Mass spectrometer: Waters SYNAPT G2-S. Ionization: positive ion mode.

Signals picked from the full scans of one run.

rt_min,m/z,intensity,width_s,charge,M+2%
0.12,322.178,3.5e2,9,-,-
0.17,130.098,3.9e2,7,-,-
0.17,200.925,2.9e2,7,-,-
0.21,231.135,7.2e2,8,-,-
0.21,98.097,4.8e2,5,-,-
0.21,180.149,4.5e2,6,-,-
0.21,123.080,3.1e2,7,-,-
0.21,137.070,3.0e2,8,-,-
0.21,247.169,2.9e2,8,-,-
0.23,180.111,4.5e2,10,-,-
0.23,206.103,3.7e2,6,-,-
0.24,96.068,6.4e2,8,-,-
0.24,113.071,4.2e2,4,-,-
0.24,210.171,3.8e2,7,-,-
0.24,831.677,3.4e2,7,-,-
0.26,183.093,5.8e2,10,-,-
0.26,215.103,4.4e2,9,-,-
0.29,241.952,1.3e3,5,-,-
0.31,104.009,8.7e3,9,-,-
0.31,106.004,7.4e3,9,-,-
0.31,181.986,4.1e3,7,-,-
0.31,147.031,3.8e3,9,-,-
0.31,140.959,3.6e3,8,-,-
0.31,145.035,2.1e3,11,-,-
0.31,168.954,1.3e3,5,-,-
0.31,132.004,1.3e3,4,-,-
0.31,252.906,9.6e2,4,-,-
0.33,158.096,7.4e3,6,-,-
0.33,229.141,6.8e3,8,1,-
0.33,307.096,4.4e3,7,-,-
0.33,445.263,3.7e3,7,-,-
0.33,194.935,3.4e3,7,-,-
0.33,192.940,2.8e3,7,-,-
0.33,399.122,2.2e3,7,-,-
0.33,198.940,1.6e3,4,-,-
0.33,170.927,1.4e3,5,-,-
0.33,383.127,1.3e3,5,-,-
0.36,664.533,2.5e4,9,1,10
0.36,616.460,1.4e4,7,1,-
0.36,620.507,1.3e4,7,1,-
0.36,704.512,1.3e4,7,1,-
0.36,572.434,1.2e4,7,1,-
0.36,526.393,1.2e4,7,1,-
0.36,476.305,1.1e4,7,1,-
0.36,658.471,1.0e4,7,1,-
0.36,214.917,9.3e3,7,-,-
0.36,748.539,9.2e3,7,1,-
0.36,432.279,8.6e3,7,-,-
0.36,638.393,6.4e3,7,1,-
0.36,230.889,6.3e3,7,-,-
0.36,177.112,6.0e3,10,-,-
0.36,702.498,5.9e3,9,1,-
0.36,594.368,5.8e3,7,1,-
0.36,682.419,5.5e3,8,1,-
0.36,482.367,5.5e3,7,1,-
0.36,550.341,5.1e3,7,1,26
0.36,726.445,4.5e3,7,1,-
0.36,506.315,4.4e3,6,-,-
0.36,928.690,4.3e3,8,1,-
0.36,489.290,4.0e3,7,-,-
0.36,533.316,3.8e3,8,-,-
0.36,473.263,3.6e3,6,-,-
0.36,576.482,3.5e3,8,1,-
0.36,577.342,3.3e3,8,-,-
0.36,221.138,3.2e3,8,-,-
0.36,770.472,3.1e3,7,1,-
0.36,722.504,3.1e3,7,-,-
0.36,758.562,3.0e3,7,-,-
0.36,740.461,2.9e3,7,-,-
0.36,621.368,2.9e3,8,-,-
0.36,283.174,2.8e3,8,-,-
0.36,637.466,2.7e3,9,2,-
0.36,593.439,2.7e3,9,-,-
0.36,441.318,2.6e3,9,-,-
0.36,721.504,2.5e3,9,-,-
0.36,246.862,2.4e3,7,-,-
0.36,681.493,2.4e3,9,-,-
0.36,534.314,2.4e3,6,-,-
0.36,465.340,2.3e3,7,-,-
0.36,814.497,2.3e3,7,-,-
0.36,401.237,2.2e3,6,-,-
0.36,156.889,2.2e3,4,-,-
0.36,578.341,2.1e3,7,-,-
0.36,480.799,2.1e3,6,-,-
0.36,678.476,2.0e3,9,-,-
0.36,615.954,1.9e3,7,-,-
0.36,549.413,1.9e3,9,-,-
0.36,846.607,1.8e3,8,-,-
0.36,493.351,1.8e3,7,-,-
0.36,511.326,1.7e3,8,-,-
0.36,186.900,1.7e3,6,-,-
0.36,645.463,1.7e3,7,-,-
0.36,601.437,1.6e3,8,-,-
0.36,533.339,1.6e3,8,-,-
0.36,471.339,1.6e3,9,-,-
0.36,571.927,1.6e3,6,-,-
0.36,342.237,1.5e3,6,-,-
0.36,244.917,1.5e3,6,-,-
0.36,876.624,1.4e3,6,-,-
0.36,438.342,1.4e3,5,-,-
